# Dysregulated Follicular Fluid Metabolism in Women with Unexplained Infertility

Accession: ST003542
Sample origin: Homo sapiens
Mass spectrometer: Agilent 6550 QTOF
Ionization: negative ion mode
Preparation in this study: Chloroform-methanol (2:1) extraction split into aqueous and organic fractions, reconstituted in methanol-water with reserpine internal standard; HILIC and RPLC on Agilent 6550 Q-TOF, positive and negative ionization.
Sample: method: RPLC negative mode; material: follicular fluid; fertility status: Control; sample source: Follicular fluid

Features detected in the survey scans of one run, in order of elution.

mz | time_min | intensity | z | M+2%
419.3116 | 9.74 | 2.1e3 | - | -
324.9926 | 9.74 | 2.0e3 | - | -
411.2230 | 9.74 | 1.7e3 | - | -
717.0179 | 9.74 | 1.6e3 | - | -
461.2808 | 9.79 | 2.8e3 | - | -
309.2773 | 9.79 | 2.6e3 | - | -
862.5587 | 9.79 | 2.3e3 | - | -
355.2612 | 9.79 | 1.7e3 | - | -
642.3025 | 9.86 | 2.2e3 | - | -
793.0143 | 9.86 | 2.0e3 | - | -
783.0116 | 9.86 | 1.9e3 | - | -
599.3160 | 9.86 | 1.9e3 | - | -
813.0129 | 9.86 | 1.8e3 | - | -
731.0142 | 9.86 | 1.8e3 | - | -
711.0104 | 9.86 | 1.8e3 | - | -
632.2625 | 9.86 | 1.6e3 | - | -
268.9916 | 9.86 | 1.5e3 | - | -
453.3546 | 9.86 | 1.4e3 | - | -
430.9955 | 9.91 | 2.4e3 | - | -
280.9852 | 9.91 | 2.3e3 | - | -
286.9917 | 9.91 | 2.2e3 | - | -
675.0107 | 9.91 | 2.2e3 | - | -
737.0104 | 9.91 | 2.2e3 | - | -
248.9931 | 9.91 | 2.1e3 | - | -
825.0135 | 9.91 | 2.1e3 | - | -
751.0127 | 9.91 | 2.1e3 | - | -
789.0084 | 9.91 | 2.1e3 | - | -
639.0030 | 9.91 | 2.0e3 | - | -
701.0133 | 9.91 | 2.0e3 | - | -
795.0134 | 9.91 | 2.0e3 | - | -
811.0173 | 9.91 | 2.0e3 | - | -
350.9940 | 9.91 | 1.9e3 | - | -
681.0099 | 9.91 | 1.9e3 | - | -
733.0139 | 9.91 | 1.9e3 | - | -
785.0136 | 9.91 | 1.9e3 | - | -
753.0145 | 9.91 | 1.9e3 | - | -
743.0099 | 9.91 | 1.8e3 | - | -
779.0163 | 9.91 | 1.8e3 | - | -
763.0135 | 9.91 | 1.8e3 | - | -
318.9888 | 9.91 | 1.8e3 | - | -
538.9986 | 9.91 | 1.8e3 | - | -
352.9882 | 9.91 | 1.8e3 | - | -
761.0146 | 9.91 | 1.8e3 | - | -
749.0122 | 9.91 | 1.6e3 | - | -
869.0116 | 10.01 | 2.5e3 | - | -
819.0153 | 10.01 | 2.4e3 | - | -
687.0112 | 10.01 | 2.4e3 | - | -
773.0094 | 10.01 | 2.3e3 | - | -
877.0198 | 10.01 | 2.2e3 | - | -
653.0087 | 10.01 | 2.2e3 | - | -
378.9914 | 10.01 | 2.2e3 | - | -
330.9888 | 10.01 | 2.2e3 | - | -
382.9953 | 10.01 | 2.1e3 | - | -
436.9959 | 10.01 | 2.1e3 | - | -
492.9974 | 10.01 | 2.1e3 | - | -
557.0046 | 10.01 | 2.1e3 | - | -
801.0139 | 10.01 | 2.1e3 | - | -
230.9891 | 10.01 | 2.1e3 | - | -
805.0097 | 10.01 | 2.1e3 | - | -
841.0171 | 10.01 | 2.1e3 | - | -
553.0039 | 10.01 | 2.1e3 | - | -
719.0110 | 10.01 | 2.1e3 | - | -
455.0021 | 10.01 | 2.1e3 | - | -
348.9957 | 10.01 | 2.0e3 | - | -
787.0136 | 10.01 | 2.0e3 | - | -
823.0116 | 10.01 | 2.0e3 | - | -
588.9948 | 10.01 | 2.0e3 | - | -
298.9931 | 10.01 | 2.0e3 | - | -
302.9884 | 10.01 | 2.0e3 | - | -
426.9957 | 10.01 | 2.0e3 | - | -
402.9937 | 10.01 | 2.0e3 | - | -
757.0091 | 10.01 | 2.0e3 | - | -
807.0107 | 10.01 | 2.0e3 | - | -
853.0143 | 10.01 | 2.0e3 | - | -
292.9878 | 10.01 | 2.0e3 | - | -
290.9846 | 10.01 | 2.0e3 | - | -
835.0159 | 10.01 | 2.0e3 | - | -
735.0146 | 10.01 | 1.9e3 | - | -
725.0085 | 10.01 | 1.9e3 | - | -
240.9884 | 10.01 | 1.9e3 | - | -
729.0154 | 10.01 | 1.9e3 | - | -
338.9939 | 10.01 | 1.9e3 | - | -
803.0170 | 10.01 | 1.9e3 | - | -
771.0132 | 10.01 | 1.8e3 | - | -
879.0239 | 10.01 | 1.8e3 | - | -
328.9901 | 10.01 | 1.8e3 | - | -
715.0146 | 10.01 | 1.8e3 | - | -
470.9986 | 10.01 | 1.8e3 | - | -
767.0135 | 10.01 | 1.7e3 | - | -
344.9949 | 10.01 | 1.7e3 | - | -
326.9854 | 10.01 | 1.6e3 | - | -
533.3791 | 10.07 | 2.8e3 | - | -
304.9877 | 10.07 | 2.8e3 | - | -
472.9974 | 10.07 | 2.4e3 | - | -
641.0087 | 10.07 | 2.4e3 | - | -
545.0062 | 10.07 | 2.3e3 | - | -
495.0006 | 10.07 | 2.3e3 | - | -
316.9882 | 10.07 | 2.2e3 | - | -
322.9920 | 10.07 | 2.2e3 | - | -
833.0160 | 10.07 | 2.1e3 | - | -
849.0138 | 10.07 | 2.1e3 | - | -
298.9886 | 10.07 | 2.1e3 | - | -
390.9940 | 10.07 | 2.1e3 | - | -
839.0174 | 10.07 | 2.1e3 | - | -
889.0213 | 10.07 | 2.1e3 | - | -
709.0109 | 10.07 | 2.1e3 | - | -
867.0146 | 10.07 | 2.1e3 | - | -
438.9814 | 10.07 | 2.1e3 | - | -
815.0133 | 10.07 | 2.0e3 | - | -
683.0155 | 10.07 | 2.0e3 | - | -
885.0156 | 10.07 | 2.0e3 | - | -
158.8446 | 10.07 | 2.0e3 | - | -
917.0226 | 10.07 | 2.0e3 | - | -
364.9920 | 10.07 | 2.0e3 | - | -
537.0043 | 10.07 | 2.0e3 | - | -
915.0256 | 10.07 | 2.0e3 | - | -
246.9961 | 10.07 | 2.0e3 | - | -
306.9919 | 10.07 | 2.0e3 | - | -
821.0121 | 10.07 | 2.0e3 | - | -
855.0181 | 10.07 | 2.0e3 | - | -
747.0119 | 10.07 | 2.0e3 | - | -
923.0246 | 10.07 | 2.0e3 | - | -
679.0065 | 10.07 | 1.9e3 | - | -
871.0122 | 10.07 | 1.9e3 | - | -
859.0172 | 10.07 | 1.9e3 | - | -
308.9909 | 10.07 | 1.9e3 | - | -
781.0104 | 10.07 | 1.9e3 | - | -
657.0080 | 10.07 | 1.9e3 | - | -
745.0121 | 10.07 | 1.9e3 | - | -
891.0163 | 10.07 | 1.9e3 | - | -
463.0007 | 10.07 | 1.9e3 | - | -
911.0242 | 10.07 | 1.9e3 | - | -
897.0184 | 10.07 | 1.9e3 | - | -
799.0157 | 10.07 | 1.9e3 | - | -
907.0167 | 10.07 | 1.9e3 | - | -
410.9955 | 10.07 | 1.8e3 | - | -
881.0172 | 10.07 | 1.8e3 | - | -
791.0131 | 10.07 | 1.8e3 | - | -
250.9938 | 10.07 | 1.8e3 | - | -
977.0279 | 10.07 | 1.8e3 | - | -
496.9963 | 10.07 | 1.8e3 | - | -
444.9974 | 10.07 | 1.8e3 | - | -
887.0172 | 10.07 | 1.7e3 | - | -
909.0260 | 10.07 | 1.7e3 | - | -
232.9835 | 10.07 | 1.6e3 | - | -
540.8443 | 10.16 | 2.8e3 | - | -
933.0157 | 10.16 | 2.3e3 | - | -
921.0212 | 10.16 | 2.3e3 | - | -
450.9973 | 10.16 | 2.2e3 | - | -
843.0099 | 10.16 | 2.1e3 | - | -
883.0168 | 10.16 | 2.1e3 | - | -
939.0175 | 10.16 | 2.1e3 | - | -
971.0213 | 10.16 | 2.1e3 | - | -
993.0279 | 10.16 | 2.1e3 | - | -
346.9912 | 10.16 | 2.0e3 | - | -
284.9922 | 10.16 | 2.0e3 | - | -
300.9931 | 10.16 | 2.0e3 | - | -
440.9931 | 10.16 | 2.0e3 | - | -
739.0012 | 10.16 | 2.0e3 | - | -
979.0174 | 10.16 | 2.0e3 | - | -
919.0186 | 10.16 | 2.0e3 | - | -
895.0220 | 10.16 | 2.0e3 | - | -
296.9932 | 10.16 | 2.0e3 | - | -
863.0133 | 10.16 | 2.0e3 | - | -
278.9878 | 10.16 | 1.9e3 | - | -
901.0142 | 10.16 | 1.9e3 | - | -
945.0198 | 10.16 | 1.9e3 | - | -
929.0168 | 10.16 | 1.9e3 | - | -
482.9999 | 10.16 | 1.9e3 | - | -
913.0222 | 10.16 | 1.9e3 | - | -
963.0167 | 10.16 | 1.9e3 | - | -
528.9976 | 10.16 | 1.9e3 | - | -
693.0078 | 10.16 | 1.9e3 | - | -
987.0248 | 10.16 | 1.9e3 | - | -
667.0109 | 10.16 | 1.9e3 | - | -
865.0096 | 10.16 | 1.8e3 | - | -
597.0008 | 10.16 | 1.8e3 | - | -
967.0216 | 10.16 | 1.8e3 | - | -
488.9887 | 10.16 | 1.8e3 | - | -
845.0135 | 10.16 | 1.8e3 | - | -
893.0097 | 10.16 | 1.8e3 | - | -
983.0214 | 10.16 | 1.8e3 | - | -
943.0269 | 10.16 | 1.8e3 | - | -
308.9943 | 10.16 | 1.8e3 | - | -
741.0119 | 10.16 | 1.7e3 | - | -
578.8005 | 10.22 | 2.3e3 | - | -
576.8028 | 10.22 | 2.1e3 | - | -
975.0241 | 10.22 | 2.1e3 | - | -
941.0213 | 10.22 | 2.0e3 | - | -
927.0171 | 10.22 | 2.0e3 | - | -
961.0235 | 10.22 | 1.9e3 | - | -
899.0164 | 10.22 | 1.9e3 | - | -
981.0202 | 10.22 | 1.8e3 | - | -
989.0174 | 10.22 | 1.8e3 | - | -
969.0148 | 10.22 | 1.8e3 | - | -
991.0182 | 10.22 | 1.7e3 | - | -
272.9938 | 10.22 | 1.6e3 | - | -
172.8377 | 10.31 | 2.8e3 | - | -
174.8363 | 10.31 | 2.3e3 | - | -
587.4286 | 10.31 | 2.1e3 | - | -
166.8318 | 10.31 | 1.8e3 | - | -
629.4467 | 10.31 | 1.8e3 | - | -
370.9937 | 10.31 | 1.7e3 | - | -
198.8060 | 10.40 | 2.0e3 | - | -
372.9921 | 10.40 | 1.8e3 | - | -
382.9907 | 10.54 | 1.8e3 | - | -
538.9609 | 10.54 | 1.7e3 | - | -
615.0051 | 10.54 | 1.6e3 | - | -
520.9979 | 10.54 | 1.5e3 | - | -
572.9984 | 10.54 | 1.5e3 | - | -
344.9898 | 10.54 | 1.4e3 | - | -
688.9487 | 10.61 | 2.4e3 | - | -
466.9986 | 10.61 | 2.0e3 | - | -
394.9968 | 10.61 | 2.0e3 | - | -
396.9884 | 10.61 | 2.0e3 | - | -
356.9894 | 10.61 | 1.9e3 | - | -
588.9558 | 10.61 | 1.9e3 | - | -
490.9919 | 10.61 | 1.7e3 | - | -
717.0033 | 10.61 | 1.5e3 | - | -
302.9898 | 10.61 | 1.5e3 | - | -
402.9902 | 10.61 | 1.5e3 | - | -
276.9889 | 10.61 | 1.4e3 | - | -
787.0128 | 10.61 | 1.3e3 | - | -
312.9952 | 10.61 | 1.3e3 | - | -
288.9895 | 10.61 | 1.2e3 | - | -
872.5138 | 10.68 | 2.3e3 | - | -
451.3208 | 10.68 | 2.2e3 | - | -
638.9528 | 10.68 | 2.0e3 | - | -
759.5151 | 10.68 | 1.5e3 | - | -
757.5316 | 10.91 | 1.8e3 | - | -
671.4797 | 10.97 | 2.7e3 | - | -
874.4862 | 10.97 | 2.6e3 | 1 | 90
696.4884 | 10.97 | 1.9e3 | - | -
758.5287 | 10.97 | 1.5e3 | - | -
716.5833 | 11.02 | 2.8e3 | - | -
679.4965 | 11.08 | 2.4e3 | - | -
825.5413 | 11.08 | 1.9e3 | - | -
493.0009 | 11.08 | 1.1e3 | - | -
876.5710 | 11.22 | 1.5e3 | - | -
839.5813 | 11.29 | 2.1e3 | - | -
728.6248 | 11.29 | 1.6e3 | - | -
855.0176 | 11.29 | 9.5e2 | - | -
772.6494 | 11.36 | 1.3e3 | - | -
412.2146 | 11.43 | 2.2e3 | - | -
881.6047 | 11.43 | 2.1e3 | - | -
782.5631 | 11.43 | 1.7e3 | - | -
803.6227 | 11.50 | 2.4e3 | - | -
891.5887 | 11.50 | 1.9e3 | - | -
743.6038 | 11.50 | 1.9e3 | - | -
411.2207 | 11.50 | 1.5e3 | - | -
865.6392 | 11.50 | 1.2e3 | - | -
490.9998 | 11.50 | 1.1e3 | - | -
898.5991 | 11.58 | 1.8e3 | - | -
783.6275 | 11.64 | 1.1e3 | - | -
788.9435 | 11.70 | 2.7e3 | - | -
300.9952 | 11.77 | 1.8e3 | - | -
444.9974 | 11.81 | 1.9e3 | - | -
831.6514 | 11.81 | 1.7e3 | - | -
771.6252 | 11.82 | 2.1e3 | 1 | -
984.7367 | 11.82 | 1.7e3 | 1 | -
960.7366 | 11.87 | 2.7e3 | 1 | -
838.9374 | 11.87 | 2.7e3 | - | -
132.8849 | 11.87 | 1.0e3 | - | -
929.0145 | 11.91 | 1.4e3 | - | -
771.6310 | 11.95 | 2.3e3 | - | -
190.9924 | 11.95 | 1.6e3 | - | -
910.6290 | 11.95 | 1.6e3 | - | -
964.7674 | 11.95 | 1.5e3 | - | -
988.9281 | 11.99 | 2.8e3 | - | -
290.9847 | 11.99 | 2.7e3 | - | -
527.0047 | 11.99 | 2.4e3 | - | -
196.9979 | 11.99 | 2.0e3 | - | -
506.9983 | 12.03 | 2.9e3 | - | -
328.9902 | 12.03 | 2.6e3 | - | -
294.9884 | 12.03 | 2.4e3 | - | -
198.9933 | 12.03 | 1.7e3 | - | -
128.0341 | 12.03 | 1.2e3 | - | -
214.9918 | 12.09 | 2.2e3 | - | -
965.0220 | 12.09 | 1.3e3 | - | -
688.9996 | 12.10 | 2.2e3 | - | -
258.9911 | 12.10 | 2.2e3 | - | -
291.0036 | 12.10 | 2.0e3 | - | -
233.0012 | 12.10 | 1.7e3 | - | -
238.9917 | 12.10 | 1.5e3 | - | -
995.0100 | 12.10 | 1.4e3 | - | -
367.1537 | 12.10 | 1.1e3 | - | -
218.9899 | 12.12 | 2.9e3 | - | -
914.6589 | 12.12 | 2.8e3 | - | -
270.9802 | 12.12 | 2.1e3 | - | -
787.0158 | 12.12 | 1.9e3 | - | -
212.9954 | 12.12 | 1.6e3 | - | -
992.7974 | 12.12 | 1.2e3 | - | -
938.6669 | 12.16 | 1.2e3 | - | -
789.0164 | 12.19 | 2.3e3 | - | -
915.6469 | 12.19 | 1.7e3 | - | -
865.6513 | 12.19 | 1.4e3 | - | -
863.6540 | 12.24 | 2.7e3 | - | -
799.6587 | 12.24 | 2.7e3 | - | -
847.0153 | 12.24 | 2.1e3 | - | -
961.0265 | 12.24 | 1.5e3 | - | -
194.9871 | 12.30 | 1.8e3 | - | -
554.2972 | 12.30 | 1.6e3 | - | -
481.3071 | 12.39 | 1.5e3 | - | -
556.3076 | 12.39 | 1.5e3 | - | -
508.8826 | 12.44 | 2.9e3 | - | -
879.5775 | 12.44 | 2.4e3 | - | -
881.5758 | 12.49 | 1.9e3 | - | -
215.0292 | 12.49 | 1.7e3 | - | -
239.0111 | 12.49 | 1.4e3 | - | -
967.5614 | 12.53 | 2.7e3 | - | -
193.0847 | 12.53 | 2.4e3 | - | -
795.5341 | 12.58 | 2.9e3 | - | -
379.0790 | 12.58 | 2.2e3 | - | -
381.2759 | 12.58 | 1.7e3 | - | -
864.6553 | 12.58 | 1.6e3 | - | -
853.0192 | 12.62 | 2.7e3 | - | -
540.8456 | 12.62 | 2.4e3 | - | -
796.5410 | 12.62 | 2.4e3 | - | -
510.8806 | 12.62 | 1.9e3 | - | -
183.0047 | 12.62 | 1.7e3 | - | -
508.3358 | 12.62 | 1.5e3 | - | -
840.5268 | 12.64 | 2.6e3 | 1 | 103
889.0031 | 12.64 | 2.4e3 | - | -
910.6120 | 12.64 | 2.2e3 | - | -
963.0241 | 12.64 | 2.1e3 | - | -
739.5301 | 12.64 | 1.7e3 | - | -
966.5606 | 12.68 | 2.3e3 | - | -
506.8842 | 12.68 | 2.3e3 | - | -
738.5325 | 12.68 | 1.8e3 | - | -
546.8379 | 12.68 | 1.7e3 | - | -
576.8042 | 12.72 | 2.3e3 | - | -
578.8016 | 12.72 | 2.1e3 | - | -
191.0139 | 12.72 | 2.1e3 | - | -
964.5566 | 12.72 | 2.0e3 | - | -
878.5113 | 12.72 | 1.5e3 | - | -
196.9999 | 12.76 | 2.8e3 | - | -
847.0197 | 12.76 | 2.8e3 | - | -
817.0223 | 12.76 | 2.4e3 | - | -
223.0186 | 12.76 | 2.2e3 | - | -
169.0088 | 12.76 | 2.0e3 | - | -
628.5563 | 12.76 | 1.9e3 | - | -
580.7968 | 12.76 | 1.3e3 | - | -
983.0241 | 12.81 | 2.4e3 | - | -
941.0231 | 12.81 | 2.4e3 | - | -
969.0250 | 12.81 | 2.1e3 | - | -
813.0157 | 12.83 | 2.9e3 | - | -
239.0091 | 12.83 | 1.9e3 | - | -
985.0218 | 12.83 | 1.9e3 | - | -
185.0004 | 12.83 | 1.8e3 | - | -
195.0035 | 12.83 | 1.8e3 | - | -
229.8799 | 12.83 | 1.3e3 | - | -
877.0199 | 12.86 | 2.8e3 | - | -
907.0208 | 12.86 | 2.5e3 | - | -
873.0203 | 12.86 | 2.5e3 | - | -
973.0257 | 12.86 | 2.3e3 | - | -
991.0260 | 12.86 | 2.2e3 | - | -
574.8065 | 12.86 | 1.7e3 | - | -
267.1448 | 12.86 | 1.6e3 | - | -
152.8752 | 12.86 | 1.3e3 | - | -
831.0168 | 12.90 | 2.9e3 | - | -
855.0186 | 12.90 | 2.7e3 | - | -
911.0223 | 12.90 | 2.4e3 | - | -
999.0262 | 12.90 | 2.0e3 | - | -
326.0222 | 12.90 | 1.7e3 | - | -
867.0199 | 12.94 | 2.5e3 | - | -
881.0189 | 12.94 | 2.4e3 | - | -
975.0246 | 12.94 | 2.1e3 | - | -
367.1527 | 12.94 | 1.3e3 | - | -
985.0282 | 13.00 | 2.0e3 | - | -
823.0184 | 13.02 | 2.9e3 | - | -
839.0172 | 13.02 | 2.8e3 | - | -
883.0201 | 13.02 | 2.6e3 | - | -
957.0243 | 13.02 | 2.3e3 | - | -
965.0249 | 13.02 | 2.1e3 | - | -
238.9936 | 13.06 | 2.8e3 | - | -
903.0219 | 13.06 | 2.5e3 | - | -
929.0231 | 13.06 | 2.4e3 | - | -
418.0699 | 13.06 | 1.3e3 | - | -
961.0242 | 13.10 | 2.2e3 | - | -
861.0195 | 13.17 | 2.6e3 | - | -
893.0214 | 13.17 | 2.5e3 | - | -
857.0189 | 13.22 | 2.7e3 | - | -
821.5604 | 13.25 | 2.7e3 | - | -
967.0252 | 13.25 | 2.3e3 | - | -
188.9968 | 13.25 | 2.2e3 | - | -
843.0185 | 13.30 | 2.8e3 | - | -
207.0033 | 13.37 | 2.2e3 | - | -
869.0186 | 13.38 | 2.7e3 | - | -
169.0077 | 13.38 | 1.9e3 | - | -
891.0209 | 13.42 | 2.6e3 | - | -
165.0154 | 13.48 | 1.6e3 | - | -
933.0223 | 13.55 | 2.6e3 | - | -
927.0229 | 13.55 | 2.4e3 | - | -
947.0232 | 13.55 | 2.4e3 | - | -
141.8883 | 13.55 | 1.3e3 | - | -
251.0897 | 13.55 | 1.3e3 | - | -
875.0205 | 13.56 | 2.6e3 | - | -
935.0230 | 13.56 | 2.4e3 | - | -
282.0376 | 13.56 | 1.3e3 | - | -
909.0226 | 13.58 | 2.7e3 | - | -
